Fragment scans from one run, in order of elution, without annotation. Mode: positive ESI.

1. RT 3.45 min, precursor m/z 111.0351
| m/z | rel. int. |
|---|---|
| 79.0159 | 29 |
| 87.0030 | 32 |
| 88.0226 | 100 |
| 97.0285 | 49 |
| 99.0113 | 31 |
| 100.0293 | 29 |

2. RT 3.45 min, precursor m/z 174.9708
| m/z | rel. int. |
|---|---|
| 123.0318 | 16 |
| 132.0372 | 80 |
| 139.9627 | 58 |
| 156.9578 | 91 |
| 156.9745 | 100 |
| 171.9316 | 33 |
| 172.9646 | 93 |

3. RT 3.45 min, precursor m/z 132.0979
| m/z | rel. int. |
|---|---|
| 86.0974 | 80 |
| 91.9493 | 26 |
| 114.9601 | 20 |
| 132.1001 | 100 |

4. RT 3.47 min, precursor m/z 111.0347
| m/z | rel. int. |
|---|---|
| 79.0183 | 24 |
| 88.0222 | 87 |
| 97.0272 | 100 |
| 97.8596 | 9 |

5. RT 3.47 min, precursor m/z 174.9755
| m/z | rel. int. |
|---|---|
| 130.0375 | 63 |
| 156.9720 | 100 |
| 158.0022 | 41 |
| 158.9796 | 52 |
| 169.9488 | 39 |

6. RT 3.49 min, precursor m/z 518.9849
| m/z | rel. int. |
|---|---|
| 301.3002 | 39 |
| 306.8474 | 38 |
| 314.8399 | 28 |
| 321.9184 | 28 |
| 451.9496 | 29 |
| 472.4401 | 29 |
| 487.8158 | 28 |
| 498.5037 | 80 |
| 498.6675 | 34 |
| 507.4973 | 100 |

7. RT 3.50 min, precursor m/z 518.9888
| m/z | rel. int. |
|---|---|
| 212.9879 | 27 |
| 342.8264 | 25 |
| 347.9020 | 29 |
| 487.2878 | 23 |
| 498.4899 | 42 |
| 504.3046 | 33 |
| 507.4867 | 100 |
| 507.9941 | 23 |
| 512.2877 | 29 |
| 516.5008 | 22 |

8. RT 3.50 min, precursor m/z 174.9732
| m/z | rel. int. |
|---|---|
| 108.9811 | 10 |
| 138.9626 | 30 |
| 148.0534 | 36 |
| 148.1105 | 34 |
| 156.9598 | 100 |
| 158.9675 | 40 |

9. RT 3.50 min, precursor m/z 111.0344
| m/z | rel. int. |
|---|---|
| 74.9756 | 50 |
| 79.0160 | 48 |
| 87.0015 | 96 |
| 88.0217 | 49 |
| 92.9408 | 60 |
| 97.0270 | 21 |
| 97.0519 | 13 |
| 99.0109 | 100 |

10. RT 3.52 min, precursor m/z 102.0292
| m/z | rel. int. |
|---|---|
| 79.0184 | 48 |
| 84.9595 | 94 |
| 88.0212 | 100 |
| 97.0256 | 12 |

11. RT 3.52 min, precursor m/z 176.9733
| m/z | rel. int. |
|---|---|
| 103.0588 | 28 |
| 132.0309 | 52 |
| 141.9586 | 35 |
| 156.9776 | 46 |
| 158.9593 | 100 |

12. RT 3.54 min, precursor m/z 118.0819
| m/z | rel. int. |
|---|---|
| 101.0113 | 18 |
| 118.0835 | 100 |

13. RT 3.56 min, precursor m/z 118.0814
| m/z | rel. int. |
|---|---|
| 118.0659 | 7 |
| 118.0865 | 100 |

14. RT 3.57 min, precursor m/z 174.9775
| m/z | rel. int. |
|---|---|
| 113.9626 | 10 |
| 114.0900 | 11 |
| 137.9699 | 20 |
| 138.9517 | 29 |
| 156.9904 | 14 |
| 174.9796 | 100 |

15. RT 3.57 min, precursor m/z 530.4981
| m/z | rel. int. |
|---|---|
| 291.8522 | 40 |
| 418.8353 | 33 |
| 431.8459 | 29 |
| 443.8228 | 37 |
| 447.3702 | 33 |
| 453.3378 | 42 |
| 470.8404 | 34 |
| 489.4909 | 40 |
| 499.4756 | 47 |
| 507.4947 | 100 |

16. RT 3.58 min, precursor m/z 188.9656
| m/z | rel. int. |
|---|---|
| 146.1638 | 10 |
| 157.0742 | 84 |
| 170.9533 | 96 |
| 176.9262 | 100 |

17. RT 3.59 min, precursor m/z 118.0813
| m/z | rel. int. |
|---|---|
| 99.9477 | 100 |

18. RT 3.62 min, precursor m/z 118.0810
| m/z | rel. int. |
|---|---|
| 100.9485 | 10 |
| 101.0580 | 13 |
| 118.0846 | 100 |

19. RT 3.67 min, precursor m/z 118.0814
| m/z | rel. int. |
|---|---|
| 116.9655 | 13 |
| 118.0333 | 5 |
| 118.0839 | 100 |

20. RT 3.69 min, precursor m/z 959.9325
| m/z | rel. int. |
|---|---|
| 542.7361 | 39 |
| 645.6519 | 36 |
| 681.5634 | 35 |
| 721.6978 | 73 |
| 724.6842 | 100 |
| 841.5925 | 74 |
| 842.1457 | 74 |
| 848.9561 | 60 |
| 923.6302 | 46 |
| 957.9887 | 55 |

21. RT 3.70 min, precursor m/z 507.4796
| m/z | rel. int. |
|---|---|
| 357.7986 | 35 |
| 369.8809 | 31 |
| 411.9526 | 34 |
| 442.5098 | 36 |
| 451.4893 | 38 |
| 468.4899 | 34 |
| 470.7984 | 45 |
| 488.8578 | 40 |
| 498.4870 | 100 |
| 504.2577 | 32 |

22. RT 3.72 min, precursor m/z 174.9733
| m/z | rel. int. |
|---|---|
| 90.9462 | 100 |
| 147.0874 | 47 |
| 156.9496 | 87 |
| 156.9819 | 78 |

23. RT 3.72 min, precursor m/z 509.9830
| m/z | rel. int. |
|---|---|
| 328.1552 | 32 |
| 379.9198 | 21 |
| 436.7302 | 25 |
| 464.8602 | 19 |
| 483.8476 | 30 |
| 488.4793 | 23 |
| 495.1084 | 24 |
| 498.4839 | 100 |
| 507.4901 | 73 |
| 508.0051 | 21 |

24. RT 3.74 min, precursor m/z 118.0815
| m/z | rel. int. |
|---|---|
| 108.0132 | 13 |
| 118.0848 | 100 |

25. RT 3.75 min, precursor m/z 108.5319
| m/z | rel. int. |
|---|---|
| 86.0060 | 25 |
| 87.0015 | 21 |
| 98.5112 | 100 |
| 99.1224 | 5 |
| 99.5317 | 40 |

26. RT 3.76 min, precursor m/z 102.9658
| m/z | rel. int. |
|---|---|
| 79.0172 | 15 |
| 84.9565 | 21 |
| 88.0204 | 38 |
| 88.0500 | 19 |
| 97.0293 | 100 |
| 99.0279 | 34 |
| 102.9682 | 39 |

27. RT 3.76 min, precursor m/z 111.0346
| m/z | rel. int. |
|---|---|
| 81.5175 | 24 |
| 90.5269 | 100 |
| 91.7612 | 9 |
| 93.0438 | 19 |
| 98.5105 | 24 |
| 99.5308 | 57 |
| 101.3285 | 10 |
| 108.5160 | 23 |
| 108.5391 | 28 |

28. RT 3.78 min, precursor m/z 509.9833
| m/z | rel. int. |
|---|---|
| 338.9147 | 15 |
| 361.3627 | 14 |
| 421.3765 | 17 |
| 439.8917 | 16 |
| 492.8884 | 14 |
| 498.4908 | 74 |
| 498.6000 | 13 |
| 501.4963 | 14 |
| 507.4967 | 100 |
| 508.0022 | 45 |

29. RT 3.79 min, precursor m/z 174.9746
| m/z | rel. int. |
|---|---|
| 127.0897 | 71 |
| 129.0298 | 18 |
| 150.0444 | 30 |
| 151.9377 | 42 |
| 153.9751 | 42 |
| 156.9603 | 100 |
| 168.9979 | 33 |

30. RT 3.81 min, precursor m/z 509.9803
| m/z | rel. int. |
|---|---|
| 257.8819 | 17 |
| 317.9018 | 15 |
| 340.9393 | 15 |
| 377.1710 | 15 |
| 393.2871 | 19 |
| 398.8527 | 15 |
| 411.9472 | 16 |
| 459.8198 | 23 |
| 463.3500 | 16 |
| 507.5005 | 100 |

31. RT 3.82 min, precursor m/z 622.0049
| m/z | rel. int. |
|---|---|
| 269.9351 | 48 |
| 291.9386 | 51 |
| 323.2255 | 51 |
| 331.9613 | 55 |
| 376.8467 | 51 |
| 392.8364 | 67 |
| 428.8466 | 54 |
| 455.9887 | 66 |
| 477.9869 | 72 |
| 540.0054 | 100 |

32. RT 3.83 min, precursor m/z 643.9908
| m/z | rel. int. |
|---|---|
| 406.9296 | 59 |
| 492.8754 | 95 |
| 496.7051 | 76 |
| 549.7675 | 79 |
| 554.0746 | 55 |
| 559.7594 | 100 |
| 566.3790 | 60 |
| 583.2461 | 68 |
| 589.9437 | 69 |
| 590.8075 | 95 |

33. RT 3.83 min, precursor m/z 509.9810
| m/z | rel. int. |
|---|---|
| 186.9874 | 38 |
| 201.0168 | 42 |
| 234.8652 | 54 |
| 424.9748 | 58 |
| 433.9137 | 35 |
| 453.9724 | 67 |
| 489.5013 | 45 |
| 492.9689 | 41 |
| 498.5182 | 71 |
| 507.5012 | 100 |

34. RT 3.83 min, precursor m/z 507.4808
| m/z | rel. int. |
|---|---|
| 154.9946 | 56 |
| 279.1289 | 46 |
| 296.9179 | 55 |
| 354.9030 | 42 |
| 410.8861 | 46 |
| 430.8266 | 46 |
| 489.4840 | 45 |
| 498.4931 | 100 |
| 498.9898 | 46 |
| 500.9993 | 50 |

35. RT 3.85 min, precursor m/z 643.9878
| m/z | rel. int. |
|---|---|
| 314.1640 | 100 |
| 328.3210 | 82 |
| 343.8810 | 94 |
| 406.8972 | 79 |
| 427.7637 | 75 |
| 470.7896 | 68 |
| 523.7744 | 76 |
| 528.3843 | 81 |
| 543.7461 | 90 |
| 558.7814 | 79 |

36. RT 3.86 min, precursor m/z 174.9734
| m/z | rel. int. |
|---|---|
| 146.0553 | 100 |
| 151.0397 | 80 |
| 152.0696 | 23 |
| 156.9628 | 80 |

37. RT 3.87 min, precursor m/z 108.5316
| m/z | rel. int. |
|---|---|
| 89.5033 | 44 |
| 89.9526 | 26 |
| 97.0242 | 30 |
| 98.5116 | 100 |
| 99.5300 | 93 |

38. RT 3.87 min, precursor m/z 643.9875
| m/z | rel. int. |
|---|---|
| 304.9025 | 76 |
| 404.0254 | 69 |
| 502.8102 | 100 |
| 520.9968 | 67 |
| 528.8008 | 63 |
| 529.2878 | 77 |
| 530.1323 | 50 |
| 542.4123 | 57 |
| 556.7870 | 77 |
| 619.7355 | 47 |

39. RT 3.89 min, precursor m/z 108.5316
| m/z | rel. int. |
|---|---|
| 97.6193 | 17 |
| 97.7380 | 10 |
| 98.4304 | 4 |
| 98.5107 | 100 |

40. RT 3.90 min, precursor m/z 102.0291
| m/z | rel. int. |
|---|---|
| 81.2261 | 7 |
| 84.9590 | 39 |
| 88.5542 | 5 |
| 90.5285 | 44 |
| 99.5344 | 100 |

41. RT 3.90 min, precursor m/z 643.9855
| m/z | rel. int. |
|---|---|
| 381.3467 | 91 |
| 392.8559 | 68 |
| 452.7422 | 96 |
| 497.8379 | 83 |
| 505.7910 | 66 |
| 559.7824 | 91 |
| 598.8029 | 38 |
| 602.9595 | 43 |
| 626.7462 | 49 |
| 628.3030 | 100 |

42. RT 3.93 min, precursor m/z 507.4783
| m/z | rel. int. |
|---|---|
| 236.9760 | 70 |
| 304.9037 | 63 |
| 330.3785 | 64 |
| 361.2723 | 100 |
| 368.8657 | 66 |
| 370.9875 | 79 |
| 395.7991 | 85 |
| 397.8310 | 64 |
| 419.1468 | 82 |
| 453.9433 | 73 |

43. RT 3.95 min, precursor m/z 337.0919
| m/z | rel. int. |
|---|---|
| 105.0784 | 13 |
| 207.0013 | 78 |
| 265.1777 | 48 |
| 273.8883 | 49 |
| 274.9252 | 72 |
| 294.9177 | 46 |
| 300.9119 | 49 |
| 306.9917 | 37 |
| 313.2061 | 100 |
| 314.8967 | 49 |

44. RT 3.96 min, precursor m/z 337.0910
| m/z | rel. int. |
|---|---|
| 122.1075 | 18 |
| 238.9082 | 100 |
| 271.9708 | 18 |
| 276.1227 | 24 |
| 290.8966 | 71 |
| 308.9066 | 68 |
| 328.9613 | 21 |
| 335.2247 | 69 |

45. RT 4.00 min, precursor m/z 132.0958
| m/z | rel. int. |
|---|---|
| 87.1117 | 92 |
| 100.0269 | 30 |
| 102.0508 | 23 |
| 113.0596 | 100 |

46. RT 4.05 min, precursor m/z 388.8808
| m/z | rel. int. |
|---|---|
| 232.8555 | 47 |
| 256.9286 | 51 |
| 298.8429 | 63 |
| 299.9036 | 43 |
| 327.8778 | 48 |
| 328.9269 | 58 |
| 334.8677 | 55 |
| 350.8725 | 71 |
| 352.8825 | 100 |
| 368.8811 | 63 |

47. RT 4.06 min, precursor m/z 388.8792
| m/z | rel. int. |
|---|---|
| 242.8948 | 45 |
| 279.8861 | 46 |
| 284.8588 | 58 |
| 290.9078 | 54 |
| 310.9103 | 57 |
| 345.3790 | 49 |
| 368.8865 | 86 |
| 370.8741 | 46 |
| 371.8876 | 100 |
| 386.8956 | 42 |

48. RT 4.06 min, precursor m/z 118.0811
| m/z | rel. int. |
|---|---|
| 100.0260 | 100 |

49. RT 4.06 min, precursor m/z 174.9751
| m/z | rel. int. |
|---|---|
| 129.1019 | 62 |
| 134.0715 | 79 |
| 139.0194 | 100 |
| 156.9569 | 98 |
| 156.9829 | 72 |

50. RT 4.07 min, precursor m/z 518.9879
| m/z | rel. int. |
|---|---|
| 299.0214 | 14 |
| 387.8373 | 19 |
| 391.9377 | 16 |
| 395.4783 | 17 |
| 404.4944 | 14 |
| 425.8563 | 18 |
| 480.3122 | 13 |
| 498.4881 | 100 |
| 507.5006 | 59 |
| 510.4926 | 16 |

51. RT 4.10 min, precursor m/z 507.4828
| m/z | rel. int. |
|---|---|
| 154.9738 | 69 |
| 330.3921 | 63 |
| 352.8936 | 82 |
| 426.9895 | 77 |
| 448.3137 | 66 |
| 451.4868 | 67 |
| 462.3995 | 83 |
| 473.4391 | 62 |
| 485.2201 | 65 |
| 498.5040 | 100 |

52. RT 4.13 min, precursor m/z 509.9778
| m/z | rel. int. |
|---|---|
| 230.9271 | 24 |
| 263.8842 | 26 |
| 279.8490 | 27 |
| 320.7825 | 33 |
| 348.9770 | 26 |
| 374.7951 | 29 |
| 416.8230 | 36 |
| 486.9325 | 33 |
| 507.4985 | 100 |
| 508.0619 | 24 |

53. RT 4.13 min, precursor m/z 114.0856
| m/z | rel. int. |
|---|---|
| 96.0812 | 100 |

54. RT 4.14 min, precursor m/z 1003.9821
| m/z | rel. int. |
|---|---|
| 440.7416 | 7 |
| 524.2769 | 8 |
| 659.8024 | 13 |
| 669.7319 | 9 |
| 754.3254 | 20 |
| 855.0944 | 23 |
| 861.6831 | 9 |
| 917.3275 | 9 |
| 943.9945 | 100 |
| 945.0364 | 7 |

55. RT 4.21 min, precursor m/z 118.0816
| m/z | rel. int. |
|---|---|
| 101.0244 | 100 |

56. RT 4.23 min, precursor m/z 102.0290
| m/z | rel. int. |
|---|---|
| 84.9563 | 85 |
| 88.0205 | 100 |
| 97.0297 | 30 |

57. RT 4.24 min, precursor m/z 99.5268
| m/z | rel. int. |
|---|---|
| 79.5194 | 19 |
| 81.5165 | 2 |
| 88.0239 | 36 |
| 90.5266 | 40 |
| 90.6259 | 6 |
| 99.5288 | 100 |

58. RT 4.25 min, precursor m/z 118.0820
| m/z | rel. int. |
|---|---|
| 83.6446 | 100 |

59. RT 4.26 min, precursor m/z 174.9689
| m/z | rel. int. |
|---|---|
| 140.9557 | 12 |
| 156.9742 | 100 |
| 157.9670 | 44 |

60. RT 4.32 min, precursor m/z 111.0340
| m/z | rel. int. |
|---|---|
| 87.0029 | 30 |
| 88.0223 | 100 |
| 106.0344 | 12 |

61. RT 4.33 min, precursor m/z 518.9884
| m/z | rel. int. |
|---|---|
| 320.9234 | 48 |
| 348.8565 | 32 |
| 349.8382 | 38 |
| 381.1104 | 33 |
| 405.1701 | 35 |
| 417.4372 | 35 |
| 466.7999 | 39 |
| 480.4702 | 34 |
| 507.4937 | 100 |
| 517.0403 | 50 |

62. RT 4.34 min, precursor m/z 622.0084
| m/z | rel. int. |
|---|---|
| 269.9334 | 83 |
| 301.8545 | 82 |
| 331.9501 | 90 |
| 365.9893 | 93 |
| 409.3469 | 100 |
| 413.9727 | 73 |
| 418.8648 | 100 |
| 444.7794 | 84 |
| 486.4333 | 91 |
| 524.7946 | 85 |

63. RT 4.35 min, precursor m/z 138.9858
| m/z | rel. int. |
|---|---|
| 84.9577 | 100 |
| 102.9675 | 81 |
| 103.9784 | 17 |
| 120.9785 | 38 |

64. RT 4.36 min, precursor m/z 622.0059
| m/z | rel. int. |
|---|---|
| 90.9779 | 56 |
| 227.9232 | 52 |
| 331.9581 | 100 |
| 338.8907 | 57 |
| 343.3148 | 61 |
| 419.3681 | 52 |
| 455.9883 | 77 |
| 459.3318 | 57 |
| 526.4606 | 54 |
| 548.3277 | 60 |

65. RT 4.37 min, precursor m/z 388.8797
| m/z | rel. int. |
|---|---|
| 265.8424 | 100 |
| 268.9924 | 80 |
| 274.8828 | 66 |
| 293.8093 | 77 |
| 306.3075 | 57 |
| 308.9088 | 69 |
| 314.8622 | 57 |
| 332.8658 | 70 |
| 352.8686 | 81 |
| 370.8761 | 77 |

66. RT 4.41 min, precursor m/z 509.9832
| m/z | rel. int. |
|---|---|
| 170.0220 | 19 |
| 170.9950 | 18 |
| 321.9156 | 22 |
| 384.0131 | 18 |
| 445.8192 | 28 |
| 452.7953 | 19 |
| 454.7969 | 27 |
| 480.4921 | 23 |
| 498.4857 | 20 |
| 507.4918 | 100 |

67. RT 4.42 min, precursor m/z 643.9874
| m/z | rel. int. |
|---|---|
| 82.9453 | 66 |
| 313.1982 | 57 |
| 362.9799 | 66 |
| 390.3844 | 57 |
| 407.8510 | 98 |
| 432.3123 | 57 |
| 475.7849 | 91 |
| 495.7850 | 67 |
| 534.1154 | 100 |
| 584.7705 | 72 |

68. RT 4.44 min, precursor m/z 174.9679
| m/z | rel. int. |
|---|---|
| 138.9635 | 85 |
| 156.9804 | 100 |

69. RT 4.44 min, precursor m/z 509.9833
| m/z | rel. int. |
|---|---|
| 241.0257 | 23 |
| 414.8429 | 22 |
| 420.7886 | 19 |
| 434.0466 | 28 |
| 493.9181 | 21 |
| 498.4899 | 45 |
| 498.6729 | 22 |
| 498.9993 | 22 |
| 499.5067 | 21 |
| 507.4926 | 100 |

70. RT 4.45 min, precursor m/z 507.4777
| m/z | rel. int. |
|---|---|
| 240.9265 | 63 |
| 379.8848 | 64 |
| 381.8307 | 78 |
| 395.9900 | 69 |
| 404.4837 | 84 |
| 445.8133 | 59 |
| 455.8170 | 63 |
| 475.7911 | 74 |
| 484.8914 | 61 |
| 498.4914 | 100 |

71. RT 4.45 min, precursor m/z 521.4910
| m/z | rel. int. |
|---|---|
| 310.9180 | 31 |
| 321.9183 | 40 |
| 324.3916 | 39 |
| 377.8928 | 32 |
| 470.1455 | 32 |
| 498.4759 | 37 |
| 507.4977 | 100 |
| 507.9927 | 53 |
| 510.0041 | 42 |
| 519.0197 | 32 |

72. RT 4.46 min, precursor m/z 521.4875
| m/z | rel. int. |
|---|---|
| 292.9011 | 25 |
| 330.3604 | 22 |
| 377.3873 | 22 |
| 377.8615 | 22 |
| 452.0038 | 24 |
| 463.7926 | 22 |
| 472.1721 | 24 |
| 494.8271 | 21 |
| 507.5019 | 100 |
| 508.0044 | 28 |

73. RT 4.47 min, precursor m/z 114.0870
| m/z | rel. int. |
|---|---|
| 96.0781 | 22 |
| 106.4980 | 30 |
| 114.0892 | 100 |

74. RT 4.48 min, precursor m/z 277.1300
| m/z | rel. int. |
|---|---|
| 203.9186 | 75 |
| 212.9257 | 63 |
| 224.8924 | 67 |
| 230.9346 | 100 |
| 231.0863 | 43 |
| 231.9349 | 35 |
| 251.9156 | 11 |
| 258.0590 | 49 |
| 266.9553 | 63 |

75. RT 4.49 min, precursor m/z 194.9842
| m/z | rel. int. |
|---|---|
| 136.0722 | 46 |
| 151.0971 | 50 |
| 151.9695 | 47 |
| 153.0132 | 47 |
| 158.9658 | 79 |
| 171.9448 | 81 |
| 175.9777 | 40 |
| 176.9791 | 100 |
| 177.0166 | 63 |
| 177.9784 | 59 |

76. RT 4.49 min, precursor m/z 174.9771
| m/z | rel. int. |
|---|---|
| 101.9503 | 91 |
| 130.0630 | 100 |
| 151.9360 | 85 |
| 151.9808 | 89 |
| 156.9595 | 72 |

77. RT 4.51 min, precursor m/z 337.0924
| m/z | rel. int. |
|---|---|
| 236.8715 | 95 |
| 255.9001 | 63 |
| 269.8979 | 57 |
| 280.9193 | 76 |
| 281.9291 | 53 |
| 284.9135 | 99 |
| 299.9170 | 56 |
| 309.9685 | 76 |
| 310.8695 | 59 |
| 314.9303 | 100 |

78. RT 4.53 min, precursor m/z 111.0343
| m/z | rel. int. |
|---|---|
| 74.9732 | 19 |
| 79.0176 | 16 |
| 88.0239 | 100 |
| 97.0271 | 32 |
| 98.8647 | 4 |
| 99.0092 | 37 |

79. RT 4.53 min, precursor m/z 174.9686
| m/z | rel. int. |
|---|---|
| 151.0325 | 88 |
| 156.9713 | 82 |
| 171.9706 | 100 |

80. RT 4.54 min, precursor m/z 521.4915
| m/z | rel. int. |
|---|---|
| 186.9924 | 29 |
| 210.9859 | 27 |
| 282.8546 | 26 |
| 350.4005 | 22 |
| 389.8497 | 25 |
| 400.8438 | 25 |
| 498.4977 | 28 |
| 507.4941 | 100 |
| 508.0038 | 21 |
| 512.0269 | 20 |

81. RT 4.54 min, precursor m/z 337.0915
| m/z | rel. int. |
|---|---|
| 212.7589 | 70 |
| 253.0795 | 93 |
| 254.8818 | 75 |
| 271.1093 | 65 |
| 282.8834 | 53 |
| 298.8738 | 61 |
| 299.9081 | 68 |
| 302.9453 | 63 |
| 328.9221 | 100 |
| 335.2272 | 63 |

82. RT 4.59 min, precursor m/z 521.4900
| m/z | rel. int. |
|---|---|
| 278.0764 | 19 |
| 393.7511 | 17 |
| 404.4854 | 21 |
| 415.8220 | 17 |
| 433.8438 | 21 |
| 498.4992 | 48 |
| 507.4988 | 100 |
| 508.4908 | 20 |
| 510.0312 | 23 |
| 519.5031 | 29 |

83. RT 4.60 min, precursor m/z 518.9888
| m/z | rel. int. |
|---|---|
| 256.9734 | 22 |
| 297.8316 | 20 |
| 348.8518 | 29 |
| 395.4871 | 30 |
| 441.5006 | 22 |
| 480.4756 | 22 |
| 494.3315 | 19 |
| 498.4923 | 40 |
| 507.4921 | 100 |
| 516.5050 | 30 |

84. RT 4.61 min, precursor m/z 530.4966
| m/z | rel. int. |
|---|---|
| 285.0521 | 41 |
| 360.8601 | 32 |
| 366.8770 | 39 |
| 377.8870 | 33 |
| 379.7412 | 34 |
| 417.8268 | 39 |
| 471.9676 | 44 |
| 498.4738 | 30 |
| 500.0757 | 30 |
| 507.5044 | 100 |

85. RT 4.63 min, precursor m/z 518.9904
| m/z | rel. int. |
|---|---|
| 248.9283 | 27 |
| 294.9232 | 30 |
| 306.9565 | 25 |
| 312.9645 | 26 |
| 467.1377 | 29 |
| 470.3083 | 28 |
| 498.4882 | 91 |
| 507.5002 | 100 |
| 508.0475 | 23 |
| 510.0181 | 30 |

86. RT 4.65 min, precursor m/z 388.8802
| m/z | rel. int. |
|---|---|
| 186.9570 | 53 |
| 235.8623 | 55 |
| 268.9024 | 68 |
| 297.8938 | 82 |
| 354.9895 | 72 |
| 365.9549 | 46 |
| 369.3885 | 49 |
| 369.8926 | 64 |
| 371.8927 | 63 |
| 386.8870 | 100 |

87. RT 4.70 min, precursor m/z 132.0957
| m/z | rel. int. |
|---|---|
| 86.0945 | 100 |
| 86.1051 | 68 |
| 113.9723 | 47 |

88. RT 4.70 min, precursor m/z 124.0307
| m/z | rel. int. |
|---|---|
| 88.9514 | 87 |
| 115.0260 | 88 |
| 124.0339 | 100 |

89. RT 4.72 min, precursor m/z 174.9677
| m/z | rel. int. |
|---|---|
| 97.9933 | 42 |
| 107.9670 | 58 |
| 156.9598 | 100 |

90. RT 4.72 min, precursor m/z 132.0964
| m/z | rel. int. |
|---|---|
| 86.0969 | 44 |
| 113.9585 | 8 |
| 129.0292 | 25 |
| 132.1000 | 100 |

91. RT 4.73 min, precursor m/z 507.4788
| m/z | rel. int. |
|---|---|
| 176.8996 | 63 |
| 291.1078 | 72 |
| 294.8993 | 76 |
| 321.9292 | 71 |
| 322.8754 | 71 |
| 364.7782 | 75 |
| 373.0879 | 70 |
| 441.4948 | 63 |
| 496.3500 | 100 |
| 505.0128 | 67 |

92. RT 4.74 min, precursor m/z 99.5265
| m/z | rel. int. |
|---|---|
| 88.0237 | 88 |
| 97.0071 | 88 |
| 97.0294 | 100 |

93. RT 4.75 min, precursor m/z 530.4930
| m/z | rel. int. |
|---|---|
| 150.9655 | 60 |
| 348.9716 | 48 |
| 401.7735 | 53 |
| 411.7515 | 42 |
| 416.1646 | 73 |
| 448.7826 | 45 |
| 471.5123 | 48 |
| 480.9808 | 44 |
| 507.4979 | 100 |
| 510.0043 | 47 |

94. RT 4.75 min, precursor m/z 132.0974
| m/z | rel. int. |
|---|---|
| 86.0950 | 59 |
| 113.9641 | 100 |

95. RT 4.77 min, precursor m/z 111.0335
| m/z | rel. int. |
|---|---|
| 74.9734 | 13 |
| 87.0012 | 10 |
| 88.0205 | 100 |
| 97.0256 | 37 |
| 99.0104 | 47 |
| 99.9556 | 6 |
| 100.1388 | 12 |
| 106.0303 | 40 |

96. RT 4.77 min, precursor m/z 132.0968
| m/z | rel. int. |
|---|---|
| 86.0941 | 100 |
| 87.0970 | 26 |
| 91.0156 | 32 |
| 100.0249 | 40 |
| 110.0237 | 26 |
| 113.9934 | 20 |
| 114.9569 | 18 |

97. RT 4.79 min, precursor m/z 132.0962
| m/z | rel. int. |
|---|---|
| 86.0880 | 14 |
| 87.0982 | 14 |
| 94.9605 | 3 |
| 113.9646 | 7 |
| 132.0997 | 100 |

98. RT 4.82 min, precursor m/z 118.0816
| m/z | rel. int. |
|---|---|
| 100.0257 | 18 |
| 118.0851 | 100 |

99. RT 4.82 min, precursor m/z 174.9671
| m/z | rel. int. |
|---|---|
| 114.0904 | 39 |
| 156.9636 | 100 |
| 157.0844 | 32 |

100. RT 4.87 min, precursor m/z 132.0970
| m/z | rel. int. |
|---|---|
| 86.0946 | 22 |
| 113.9652 | 21 |
| 132.0999 | 100 |

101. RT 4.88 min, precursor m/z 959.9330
| m/z | rel. int. |
|---|---|
| 313.2184 | 50 |
| 507.0288 | 42 |
| 530.7350 | 39 |
| 637.7441 | 63 |
| 778.6455 | 37 |
| 805.6223 | 70 |
| 808.6655 | 33 |
| 819.6545 | 29 |
| 820.8453 | 68 |
| 839.9659 | 100 |

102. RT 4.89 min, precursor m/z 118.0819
| m/z | rel. int. |
|---|---|
| 88.0215 | 100 |
| 100.0265 | 69 |
| 115.9594 | 47 |

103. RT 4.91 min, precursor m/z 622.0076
| m/z | rel. int. |
|---|---|
| 254.9236 | 61 |
| 305.9288 | 54 |
| 361.8762 | 47 |
| 393.9704 | 100 |
| 407.7859 | 48 |
| 420.8524 | 47 |
| 506.8256 | 48 |
| 515.2792 | 50 |
| 517.8159 | 54 |
| 599.7185 | 68 |

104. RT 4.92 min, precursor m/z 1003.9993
| m/z | rel. int. |
|---|---|
| 307.1802 | 26 |
| 412.7952 | 52 |
| 556.7569 | 22 |
| 841.3179 | 25 |
| 847.6854 | 38 |
| 855.6950 | 37 |
| 874.3639 | 35 |
| 943.9818 | 100 |
| 944.9984 | 37 |
| 952.7195 | 50 |

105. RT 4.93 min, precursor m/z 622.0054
| m/z | rel. int. |
|---|---|
| 170.8615 | 56 |
| 285.9537 | 56 |
| 289.9503 | 100 |
| 343.3508 | 68 |
| 386.3509 | 55 |
| 393.9670 | 70 |
| 456.0052 | 58 |
| 493.8019 | 58 |
| 527.7854 | 61 |
| 558.0133 | 67 |

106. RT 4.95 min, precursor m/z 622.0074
| m/z | rel. int. |
|---|---|
| 224.9239 | 27 |
| 271.1495 | 28 |
| 350.9655 | 29 |
| 363.8367 | 29 |
| 398.8503 | 30 |
| 437.8423 | 33 |
| 456.8300 | 30 |
| 514.8052 | 41 |
| 540.0117 | 100 |
| 582.8120 | 32 |

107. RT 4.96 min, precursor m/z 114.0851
| m/z | rel. int. |
|---|---|
| 113.0705 | 18 |
| 113.9607 | 19 |
| 114.0901 | 100 |

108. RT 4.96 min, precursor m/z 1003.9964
| m/z | rel. int. |
|---|---|
| 227.9374 | 18 |
| 472.8596 | 16 |
| 541.2786 | 20 |
| 562.2835 | 17 |
| 793.6417 | 19 |
| 835.1832 | 21 |
| 883.7195 | 26 |
| 943.9830 | 100 |
| 944.9700 | 29 |
| 945.9920 | 18 |

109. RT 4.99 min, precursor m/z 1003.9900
| m/z | rel. int. |
|---|---|
| 84.9099 | 30 |
| 676.6884 | 34 |
| 680.2305 | 29 |
| 681.7202 | 30 |
| 689.6879 | 29 |
| 760.6511 | 30 |
| 826.8170 | 29 |
| 906.8320 | 40 |
| 920.5657 | 30 |
| 944.0185 | 100 |

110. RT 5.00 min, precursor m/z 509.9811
| m/z | rel. int. |
|---|---|
| 189.0158 | 28 |
| 238.9551 | 39 |
| 339.9920 | 38 |
| 378.3774 | 34 |
| 400.4494 | 40 |
| 489.0166 | 39 |
| 504.1390 | 43 |
| 506.8262 | 33 |
| 507.4929 | 100 |
| 507.9998 | 28 |

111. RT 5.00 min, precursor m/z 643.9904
| m/z | rel. int. |
|---|---|
| 398.8559 | 74 |
| 414.1155 | 100 |
| 438.3499 | 85 |
| 467.7644 | 73 |
| 492.8815 | 65 |
| 501.7701 | 88 |
| 518.7725 | 83 |
| 588.7761 | 64 |
| 615.0233 | 73 |
| 625.1884 | 65 |

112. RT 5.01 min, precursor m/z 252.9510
| m/z | rel. int. |
|---|---|
| 121.0557 | 19 |
| 136.0761 | 78 |
| 193.1227 | 50 |
| 198.9323 | 57 |
| 216.9482 | 29 |
| 222.1839 | 13 |
| 223.9348 | 52 |
| 233.9603 | 25 |
| 234.9490 | 100 |
| 242.9394 | 73 |

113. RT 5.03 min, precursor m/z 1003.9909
| m/z | rel. int. |
|---|---|
| 562.7869 | 20 |
| 619.7093 | 19 |
| 801.6771 | 33 |
| 816.7740 | 20 |
| 828.7330 | 27 |
| 855.1935 | 26 |
| 879.0947 | 20 |
| 943.0525 | 21 |
| 943.9922 | 100 |
| 944.9893 | 26 |

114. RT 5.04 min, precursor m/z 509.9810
| m/z | rel. int. |
|---|---|
| 304.9526 | 14 |
| 362.9206 | 16 |
| 421.3659 | 14 |
| 442.4937 | 20 |
| 445.0496 | 15 |
| 450.8152 | 14 |
| 488.4061 | 15 |
| 498.4878 | 51 |
| 499.4915 | 28 |
| 507.4985 | 100 |

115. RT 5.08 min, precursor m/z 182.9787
| m/z | rel. int. |
|---|---|
| 88.9259 | 10 |
| 131.9701 | 17 |
| 154.9555 | 26 |
| 159.9695 | 100 |
| 163.9824 | 21 |
| 177.9625 | 14 |

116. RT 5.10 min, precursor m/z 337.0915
| m/z | rel. int. |
|---|---|
| 174.8893 | 77 |
| 210.9073 | 57 |
| 212.9176 | 100 |
| 245.9499 | 46 |
| 274.8831 | 73 |
| 278.9099 | 74 |
| 284.8527 | 48 |
| 298.0524 | 77 |
| 307.1989 | 14 |
| 309.0190 | 31 |

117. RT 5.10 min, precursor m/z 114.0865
| m/z | rel. int. |
|---|---|
| 97.1360 | 100 |

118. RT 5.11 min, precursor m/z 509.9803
| m/z | rel. int. |
|---|---|
| 167.9324 | 25 |
| 231.1254 | 27 |
| 338.8612 | 26 |
| 413.2277 | 28 |
| 429.1732 | 36 |
| 451.9607 | 34 |
| 490.0127 | 36 |
| 498.4917 | 75 |
| 507.4997 | 100 |
| 508.0093 | 48 |

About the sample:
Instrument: maXis
Sample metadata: run type: blank; method: C18 reverse phase, ESI positive, maXis
Project: Shiseido skin samples
